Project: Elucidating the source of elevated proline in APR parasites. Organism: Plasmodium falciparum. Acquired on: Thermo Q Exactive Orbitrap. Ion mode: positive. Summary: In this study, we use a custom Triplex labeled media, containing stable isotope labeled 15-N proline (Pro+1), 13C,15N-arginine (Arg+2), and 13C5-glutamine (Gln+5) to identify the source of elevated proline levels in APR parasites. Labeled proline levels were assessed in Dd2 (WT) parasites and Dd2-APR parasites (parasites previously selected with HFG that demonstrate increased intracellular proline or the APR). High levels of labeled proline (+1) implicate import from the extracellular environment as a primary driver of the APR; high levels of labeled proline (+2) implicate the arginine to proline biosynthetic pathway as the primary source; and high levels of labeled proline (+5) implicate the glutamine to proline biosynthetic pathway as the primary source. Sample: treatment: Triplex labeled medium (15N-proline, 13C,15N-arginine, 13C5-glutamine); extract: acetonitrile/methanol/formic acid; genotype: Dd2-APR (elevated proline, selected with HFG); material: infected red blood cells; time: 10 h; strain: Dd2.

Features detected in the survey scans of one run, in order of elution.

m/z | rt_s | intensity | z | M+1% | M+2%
161.970 | 23 | 2.3e5 | - | - | -
131.930 | 23 | 2.2e5 | - | - | -
262.074 | 23 | 1.9e5 | - | - | -
159.970 | 23 | 9.3e5 | - | - | -
97.969 | 23 | 1.8e5 | - | - | -
144.983 | 24 | 1.2e6 | 1 | 5 | 43
113.964 | 24 | 2.8e5 | - | - | -
138.996 | 25 | 6.2e5 | 1 | 7 | -
185.038 | 25 | 6.1e5 | 1 | 11 | -
124.040 | 25 | 2.6e5 | - | - | -
125.091 | 26 | 6.1e5 | 1 | 4 | -
100.065 | 27 | 1.8e5 | - | - | -
123.092 | 28 | 3.9e5 | - | - | -
83.060 | 32 | 5.0e5 | - | - | -
146.981 | 32 | 4.7e5 | - | - | -
111.020 | 32 | 3.1e5 | - | - | -
183.989 | 33 | 1.7e5 | - | - | -
141.959 | 34 | 1.1e6 | - | - | -
159.970 | 34 | 5.7e5 | - | - | -
102.128 | 34 | 2.7e5 | 1 | 8 | -
154.991 | 34 | 1.8e5 | - | - | -
172.957 | 34 | 7.2e5 | 1 | 4 | 30
141.984 | 34 | 4.1e5 | 1 | 5 | 16
98.512 | 34 | 3.3e5 | - | - | -
140.996 | 34 | 3.1e5 | - | - | -
113.964 | 34 | 2.7e5 | - | - | -
139.988 | 35 | 1.2e6 | - | - | -
184.986 | 35 | 1.1e6 | 1 | 7 | 39
138.996 | 35 | 7.3e5 | - | - | -
110.020 | 35 | 5.9e5 | - | - | -
77.038 | 35 | 2.4e5 | - | - | -
143.959 | 35 | 2.1e5 | - | - | -
131.930 | 35 | 2.1e5 | - | - | -
180.990 | 35 | 1.9e5 | - | - | -
195.158 | 35 | 2.1e5 | - | - | -
118.065 | 36 | 1.1e6 | - | - | -
239.149 | 38 | 3.5e5 | - | - | -
146.981 | 38 | 4.9e5 | - | - | -
143.959 | 39 | 2.1e5 | - | - | -
118.065 | 40 | 1.0e6 | - | - | -
141.984 | 40 | 3.7e5 | - | - | -
111.020 | 40 | 3.3e5 | - | - | -
110.020 | 41 | 4.8e5 | - | - | -
123.092 | 49 | 4.0e5 | - | - | -
250.988 | 51 | 2.1e5 | - | - | -
223.989 | 52 | 6.2e5 | - | - | -
118.065 | 53 | 1.1e6 | - | - | -
146.981 | 54 | 2.6e5 | - | - | -
250.178 | 54 | 1.9e5 | - | - | -
123.092 | 56 | 3.9e5 | - | - | -
118.065 | 56 | 9.3e5 | - | - | -
118.065 | 58 | 9.5e5 | - | - | -
123.092 | 58 | 3.8e5 | - | - | -
208.882 | 58 | 1.7e5 | - | - | -
158.154 | 58 | 2.9e5 | - | - | -
443.009 | 61 | 3.3e5 | 1 | 23 | -
123.092 | 61 | 3.8e5 | - | - | -
421.026 | 62 | 1.2e6 | 1 | 21 | -
118.065 | 62 | 9.2e5 | - | - | -
423.023 | 62 | 4.2e5 | - | - | -
118.065 | 63 | 9.0e5 | - | - | -
367.337 | 64 | 4.1e5 | - | - | -
369.352 | 65 | 1.2e6 | 1 | 30 | 5
118.065 | 65 | 9.5e5 | - | - | -
83.060 | 66 | 4.5e5 | - | - | -
140.107 | 67 | 6.1e5 | - | - | -
347.316 | 67 | 2.7e5 | - | - | -
118.065 | 67 | 9.4e5 | - | - | -
361.332 | 67 | 2.5e5 | 1 | 26 | -
364.343 | 67 | 2.8e5 | 1 | 23 | -
151.097 | 67 | 2.1e5 | - | - | -
139.988 | 67 | 5.2e5 | - | - | -
463.271 | 67 | 2.2e5 | 1 | 25 | -
449.255 | 68 | 2.6e5 | 1 | 22 | -
378.359 | 68 | 2.5e5 | 1 | 23 | -
336.311 | 68 | 2.3e5 | - | - | -
319.285 | 68 | 2.7e5 | 1 | 29 | -
226.181 | 69 | 5.5e5 | 1 | 16 | -
228.196 | 69 | 7.6e5 | 1 | 16 | -
144.983 | 69 | 4.9e5 | - | - | -
421.224 | 69 | 2.4e5 | 1 | 22 | -
118.065 | 70 | 9.2e5 | - | - | -
273.092 | 71 | 1.9e5 | - | - | -
422.385 | 72 | 1.7e5 | - | - | -
118.065 | 72 | 9.2e5 | - | - | -
507.298 | 72 | 2.0e5 | - | - | -
493.282 | 72 | 1.7e5 | - | - | -
144.983 | 73 | 5.5e5 | - | - | -
141.984 | 74 | 2.1e5 | - | - | -
195.123 | 74 | 2.9e5 | - | - | -
118.065 | 76 | 9.2e5 | - | - | -
123.092 | 76 | 4.2e5 | - | - | -
156.955 | 76 | 2.6e5 | - | - | -
399.252 | 77 | 3.6e5 | - | - | -
385.179 | 79 | 1.8e5 | 1 | 26 | -
118.065 | 79 | 9.3e5 | - | - | -
371.163 | 80 | 3.6e5 | 1 | 20 | 7
111.020 | 81 | 2.2e5 | - | - | -
357.148 | 81 | 2.3e5 | 1 | 22 | 8
144.982 | 83 | 4.5e5 | - | - | -
466.411 | 84 | 2.6e5 | 1 | 31 | -
471.367 | 84 | 1.9e5 | 1 | 31 | -
452.395 | 85 | 2.6e5 | 1 | 36 | -
457.351 | 85 | 2.3e5 | 1 | 35 | -
504.321 | 85 | 1.9e5 | 1 | 25 | -
424.364 | 86 | 3.4e5 | 1 | 25 | -
429.320 | 86 | 3.2e5 | 1 | 24 | -
239.095 | 88 | 1.7e5 | - | - | -
702.568 | 88 | 1.8e5 | 1 | 63 | -
680.584 | 88 | 6.4e5 | 1 | 46 | -
295.227 | 88 | 2.7e5 | - | - | -
682.598 | 88 | 3.5e5 | 1 | 39 | 12
679.571 | 88 | 2.0e5 | - | - | -
698.256 | 88 | 1.8e5 | 3 | 69 | -
197.081 | 88 | 1.7e5 | - | - | -
277.217 | 89 | 3.4e5 | 1 | 23 | -
774.281 | 89 | 2.2e5 | - | - | -
671.562 | 89 | 7.6e5 | 1 | 53 | -
651.536 | 89 | 2.2e5 | - | - | -
385.275 | 89 | 2.0e5 | - | - | -
708.557 | 89 | 1.7e5 | - | - | -
269.227 | 89 | 9.1e5 | 1 | 23 | -
665.513 | 89 | 8.0e5 | 1 | 47 | -
363.290 | 89 | 6.6e5 | 1 | 30 | -
627.537 | 89 | 6.1e5 | 1 | 45 | -
650.572 | 89 | 4.9e5 | 1 | 48 | -
265.253 | 89 | 4.2e5 | 1 | 28 | -
71.175 | 89 | 3.7e5 | - | - | -
133.101 | 89 | 3.6e5 | - | - | -
73.618 | 89 | 3.6e5 | - | - | -
652.553 | 89 | 3.5e5 | - | - | -
691.528 | 89 | 3.2e5 | 1 | 35 | -
161.133 | 89 | 2.9e5 | - | - | -
149.133 | 89 | 2.8e5 | - | - | -
693.544 | 89 | 2.8e5 | 1 | 59 | -
175.149 | 89 | 2.6e5 | - | - | -
750.619 | 89 | 2.2e5 | 1 | 72 | -
389.306 | 89 | 2.1e5 | - | - | -
293.212 | 89 | 2.0e5 | - | - | -
187.149 | 89 | 2.0e5 | - | - | -
429.090 | 89 | 2.0e5 | 1 | 37 | -
128.062 | 89 | 1.9e5 | - | - | -
76.508 | 89 | 1.9e5 | - | - | -
515.414 | 89 | 1.8e5 | - | - | -
71.286 | 89 | 1.8e5 | - | - | -
680.526 | 89 | 1.7e5 | - | - | -
599.505 | 90 | 1.3e6 | 1 | 40 | -
361.274 | 90 | 1.2e6 | 1 | 22 | -
626.573 | 90 | 1.2e6 | 1 | 49 | 10
622.545 | 90 | 1.1e6 | - | - | -
287.237 | 90 | 1.1e6 | - | - | -
639.498 | 90 | 8.8e5 | 1 | 46 | -
387.290 | 90 | 8.4e5 | 1 | 28 | -
648.558 | 90 | 7.7e5 | - | - | -
610.185 | 90 | 7.6e5 | 1 | 48 | 33
669.546 | 90 | 7.4e5 | 1 | 51 | -
667.529 | 90 | 6.8e5 | 1 | 49 | -
623.564 | 90 | 6.1e5 | - | - | -
573.489 | 90 | 5.5e5 | - | - | -
325.274 | 90 | 5.5e5 | 1 | 35 | -
682.539 | 90 | 5.5e5 | 1 | 41 | -
71.063 | 90 | 4.6e5 | - | - | -
261.222 | 90 | 4.5e5 | 1 | 24 | -
245.227 | 90 | 4.4e5 | 1 | 18 | -
117.070 | 90 | 4.1e5 | - | - | -
145.102 | 90 | 4.0e5 | - | - | -
678.568 | 90 | 3.8e5 | - | - | -
203.180 | 90 | 3.5e5 | - | - | -
676.552 | 90 | 3.4e5 | 1 | 47 | -
647.562 | 90 | 3.3e5 | - | - | -
201.164 | 90 | 3.2e5 | - | - | -
652.588 | 90 | 3.1e5 | 1 | 68 | -
684.204 | 90 | 2.7e5 | 1 | 70 | 51
248.059 | 90 | 2.6e5 | - | - | -
243.211 | 90 | 2.5e5 | - | - | -
551.505 | 90 | 2.5e5 | 1 | 49 | -
104.107 | 90 | 2.4e5 | - | - | -
123.117 | 90 | 2.3e5 | - | - | -
73.170 | 90 | 2.3e5 | - | - | -
171.117 | 90 | 2.2e5 | - | - | -
311.237 | 90 | 2.2e5 | - | - | -
629.515 | 90 | 2.1e5 | - | - | -
353.306 | 90 | 2.1e5 | - | - | -
76.284 | 90 | 1.9e5 | - | - | -
163.148 | 90 | 1.9e5 | - | - | -
185.133 | 90 | 1.9e5 | - | - | -
365.306 | 90 | 1.9e5 | - | - | -
95.086 | 90 | 1.8e5 | - | - | -
115.054 | 90 | 1.8e5 | - | - | -
73.393 | 90 | 1.8e5 | - | - | -
676.586 | 90 | 1.8e5 | - | - | -
71.174 | 90 | 1.8e5 | - | - | -
536.167 | 90 | 1.2e6 | 1 | 52 | 28
70.951 | 90 | 1.0e6 | - | - | -
656.527 | 90 | 9.8e5 | 1 | 34 | -
70.727 | 90 | 9.3e5 | - | - | -
702.214 | 90 | 7.8e5 | 1 | 71 | 61
591.535 | 90 | 7.3e5 | 1 | 39 | 9
598.542 | 90 | 7.2e5 | - | - | -
131.086 | 90 | 6.5e5 | 1 | 18 | -
70.503 | 90 | 6.4e5 | - | - | -
625.521 | 90 | 6.3e5 | 1 | 39 | -
73.394 | 90 | 5.8e5 | - | - | -
285.222 | 90 | 5.6e5 | 1 | 21 | -
654.568 | 90 | 5.2e5 | 1 | 68 | -
674.574 | 90 | 5.0e5 | 1 | 47 | -
592.503 | 90 | 5.0e5 | - | - | -
613.483 | 90 | 4.5e5 | 1 | 33 | -
680.482 | 90 | 4.3e5 | 1 | 45 | -
629.552 | 90 | 4.1e5 | 1 | 48 | -
563.504 | 90 | 3.6e5 | 1 | 51 | -
147.117 | 90 | 3.3e5 | - | - | -
631.531 | 90 | 2.8e5 | - | - | -
267.211 | 90 | 2.6e5 | - | - | -
623.506 | 90 | 2.5e5 | - | - | -
73.505 | 90 | 2.4e5 | - | - | -
129.070 | 90 | 2.4e5 | - | - | -
247.243 | 90 | 2.3e5 | - | - | -
73.716 | 90 | 2.1e5 | - | - | -
173.133 | 90 | 2.0e5 | - | - | -
70.502 | 90 | 2.0e5 | - | - | -
357.068 | 90 | 1.9e5 | - | - | -
189.164 | 90 | 1.8e5 | - | - | -
624.558 | 90 | 1.4e6 | 1 | 54 | -
327.290 | 90 | 1.3e6 | 1 | 21 | -
595.531 | 90 | 1.3e6 | 1 | 49 | 15
311.259 | 90 | 9.9e5 | - | - | -
219.175 | 90 | 7.2e5 | - | - | -
549.489 | 90 | 4.6e5 | 1 | 43 | -
630.511 | 90 | 4.5e5 | - | - | -
72.701 | 90 | 4.4e5 | - | - | -
589.520 | 90 | 4.2e5 | - | - | -
582.510 | 90 | 3.8e5 | - | - | -
653.554 | 90 | 3.8e5 | - | - | -
109.101 | 90 | 3.6e5 | - | - | -
289.253 | 90 | 3.3e5 | - | - | -
584.526 | 90 | 7.0e5 | 1 | 40 | -
359.259 | 90 | 3.6e5 | - | - | -
288.241 | 90 | 2.5e5 | - | - | -
591.500 | 91 | 1.2e6 | - | - | -
593.516 | 91 | 6.2e5 | 1 | 46 | -
606.511 | 91 | 5.0e5 | 1 | 43 | -
621.312 | 91 | 3.6e5 | 1 | 38 | -
649.561 | 91 | 3.0e5 | - | - | -
525.166 | 91 | 2.7e5 | - | - | -
623.544 | 91 | 2.1e5 | - | - | -
626.536 | 91 | 2.1e5 | - | - | -
561.489 | 91 | 1.7e5 | - | - | -
628.197 | 91 | 8.6e5 | 1 | 58 | 53
355.071 | 91 | 8.3e5 | 1 | 25 | -
510.438 | 91 | 5.0e5 | 1 | 31 | -
336.262 | 91 | 3.4e5 | - | - | -
599.543 | 91 | 3.2e5 | - | - | -
515.394 | 91 | 2.8e5 | - | - | -
159.117 | 91 | 2.4e5 | - | - | -
526.171 | 91 | 2.0e5 | - | - | -
220.178 | 91 | 1.8e5 | - | - | -
590.523 | 91 | 1.8e5 | - | - | -
657.343 | 91 | 1.2e6 | - | - | -
496.422 | 91 | 4.8e5 | 1 | 24 | -
641.319 | 91 | 3.3e5 | - | - | -
299.062 | 91 | 3.0e5 | - | - | -
501.377 | 91 | 2.4e5 | - | - | -
72.925 | 91 | 2.2e5 | - | - | -
312.262 | 91 | 2.2e5 | - | - | -
680.348 | 91 | 2.1e5 | 1 | 59 | -
675.262 | 91 | 2.0e5 | - | - | -
625.424 | 91 | 2.0e5 | - | - | -
373.099 | 92 | 3.9e5 | - | - | -
653.900 | 92 | 3.5e5 | - | - | -
597.489 | 92 | 2.9e5 | 1 | 42 | -
679.337 | 92 | 2.0e5 | - | - | -
580.495 | 92 | 1.7e5 | - | - | -
72.701 | 92 | 9.9e5 | - | - | -
554.177 | 92 | 4.9e5 | 1 | 46 | 40
519.140 | 92 | 2.5e5 | - | - | -
574.492 | 92 | 2.4e5 | - | - | -
638.133 | 92 | 1.7e5 | - | - | -
223.064 | 92 | 8.4e5 | - | - | -
159.325 | 92 | 7.7e5 | - | - | -
637.716 | 92 | 6.7e5 | 1 | 38 | -
636.877 | 92 | 6.0e5 | 1 | 43 | -
468.391 | 92 | 5.7e5 | - | - | -
71.033 | 92 | 5.2e5 | - | - | -
163.581 | 92 | 4.1e5 | - | - | -
715.313 | 92 | 4.1e5 | 1 | 36 | -
654.759 | 92 | 3.8e5 | - | - | -
337.024 | 92 | 3.8e5 | - | - | -
159.575 | 92 | 2.8e5 | - | - | -
72.925 | 92 | 2.6e5 | - | - | -
638.145 | 92 | 2.5e5 | 3 | 86 | -
77.038 | 92 | 2.3e5 | - | - | -
163.832 | 92 | 1.8e5 | - | - | -
635.656 | 92 | 1.8e5 | - | - | -
636.890 | 92 | 6.6e5 | 2 | 42 | -
525.155 | 92 | 3.0e5 | - | - | -
658.344 | 92 | 2.2e5 | - | - | -
682.365 | 93 | 5.7e5 | 1 | 32 | -
678.333 | 93 | 5.3e5 | - | - | -
393.087 | 93 | 3.4e5 | - | - | -
463.333 | 93 | 2.9e5 | 1 | 44 | -
638.741 | 93 | 2.1e5 | - | - | -
372.102 | 93 | 5.5e5 | - | - | -
653.886 | 93 | 3.0e5 | 1 | 51 | -
634.652 | 93 | 2.8e5 | - | - | -
473.346 | 93 | 2.3e5 | - | - | -
445.121 | 93 | 5.9e5 | 1 | 42 | 30
660.292 | 93 | 5.7e5 | - | - | -
421.286 | 93 | 2.5e5 | - | - | -
463.132 | 93 | 1.7e5 | - | - | -
391.285 | 93 | 1.3e6 | 1 | 31 | -
668.312 | 93 | 7.3e5 | 1 | 41 | -
651.285 | 93 | 6.0e5 | 1 | 32 | -
654.781 | 93 | 2.9e5 | - | - | -
167.034 | 93 | 2.3e5 | - | - | -
531.275 | 94 | 5.6e5 | 1 | 43 | -
654.516 | 94 | 2.7e5 | - | - | -
503.257 | 94 | 2.4e5 | - | - | -
72.925 | 94 | 2.3e5 | - | - | -
345.299 | 94 | 3.3e5 | - | - | -
297.083 | 94 | 4.1e5 | - | - | -
419.317 | 94 | 1.9e5 | - | - | -
654.380 | 95 | 2.7e5 | - | - | -
403.234 | 95 | 2.0e5 | - | - | -
344.296 | 95 | 1.0e6 | - | - | -
440.317 | 95 | 4.8e5 | - | - | -
385.338 | 95 | 2.6e5 | - | - | -
308.144 | 95 | 2.3e5 | - | - | -
623.255 | 95 | 1.9e5 | 1 | 65 | -
700.340 | 95 | 1.7e5 | - | - | -
283.176 | 96 | 1.9e5 | - | - | -
388.197 | 96 | 3.9e5 | - | - | -
279.160 | 96 | 5.7e5 | - | - | -
343.155 | 96 | 3.5e5 | - | - | -
199.170 | 96 | 2.9e5 | - | - | -
123.092 | 96 | 2.7e5 | - | - | -
329.154 | 96 | 2.5e5 | - | - | -
105.034 | 97 | 4.9e5 | - | - | -
595.299 | 97 | 4.3e5 | - | - | -
205.086 | 97 | 2.6e5 | - | - | -
653.302 | 97 | 1.1e6 | - | - | -
654.276 | 97 | 2.4e5 | - | - | -
311.295 | 97 | 2.7e5 | - | - | -
554.464 | 97 | 3.5e5 | 1 | 30 | -
269.100 | 97 | 2.7e5 | - | - | -
540.448 | 97 | 2.2e5 | - | - | -
183.175 | 97 | 1.8e5 | - | - | -
149.060 | 98 | 9.3e5 | - | - | -
405.160 | 98 | 4.1e5 | - | - | -
269.248 | 98 | 3.8e5 | - | - | -
281.248 | 98 | 2.5e5 | - | - | -
171.138 | 98 | 1.9e5 | - | - | -
315.123 | 98 | 1.8e5 | - | - | -
544.422 | 98 | 1.9e5 | - | - | -
503.372 | 98 | 1.8e5 | - | - | -
670.328 | 98 | 1.2e6 | 1 | 39 | -
502.412 | 98 | 8.2e5 | 1 | 32 | -
229.144 | 98 | 7.5e5 | - | - | -
528.427 | 98 | 5.1e5 | - | - | -
467.375 | 98 | 4.4e5 | - | - | -
259.206 | 98 | 4.2e5 | - | - | -
161.097 | 98 | 3.8e5 | - | - | -
530.444 | 98 | 3.6e5 | 1 | 41 | -
493.390 | 98 | 3.4e5 | - | - | -
609.314 | 98 | 2.8e5 | - | - | -
355.285 | 98 | 2.4e5 | - | - | -
495.406 | 98 | 2.4e5 | - | - | -
283.264 | 98 | 2.2e5 | - | - | -
331.131 | 98 | 1.8e5 | - | - | -
255.232 | 98 | 1.7e5 | - | - | -
443.207 | 99 | 5.6e5 | - | - | -
656.312 | 99 | 5.4e5 | 1 | 25 | -
582.511 | 99 | 4.0e5 | - | - | -
573.489 | 99 | 3.6e5 | - | - | -
589.483 | 99 | 3.1e5 | 1 | 46 | -
425.327 | 99 | 2.9e5 | - | - | -
303.233 | 99 | 2.5e5 | - | - | -
474.381 | 99 | 2.1e5 | - | - | -
323.259 | 99 | 2.1e5 | - | - | -
123.044 | 99 | 2.0e5 | - | - | -
453.359 | 99 | 1.8e5 | - | - | -
441.322 | 99 | 1.8e5 | - | - | -
621.276 | 99 | 6.4e5 | 1 | 51 | -
553.391 | 99 | 2.6e5 | - | - | -
70.503 | 99 | 2.4e5 | - | - | -
518.407 | 99 | 2.3e5 | - | - | -
312.262 | 99 | 2.1e5 | - | - | -
629.552 | 99 | 2.0e5 | - | - | -
512.417 | 99 | 1.8e5 | - | - | -
584.526 | 99 | 1.1e6 | 1 | 32 | -
624.558 | 99 | 1.0e6 | 1 | 40 | -
626.573 | 99 | 9.0e5 | - | - | -
602.524 | 99 | 6.1e5 | - | - | -
325.274 | 99 | 5.1e5 | - | - | -
593.516 | 99 | 5.1e5 | 1 | 42 | -
70.951 | 99 | 4.8e5 | - | - | -
70.727 | 99 | 3.8e5 | - | - | -
403.313 | 99 | 3.5e5 | - | - | -
413.197 | 99 | 3.1e5 | - | - | -
336.262 | 99 | 2.9e5 | - | - | -
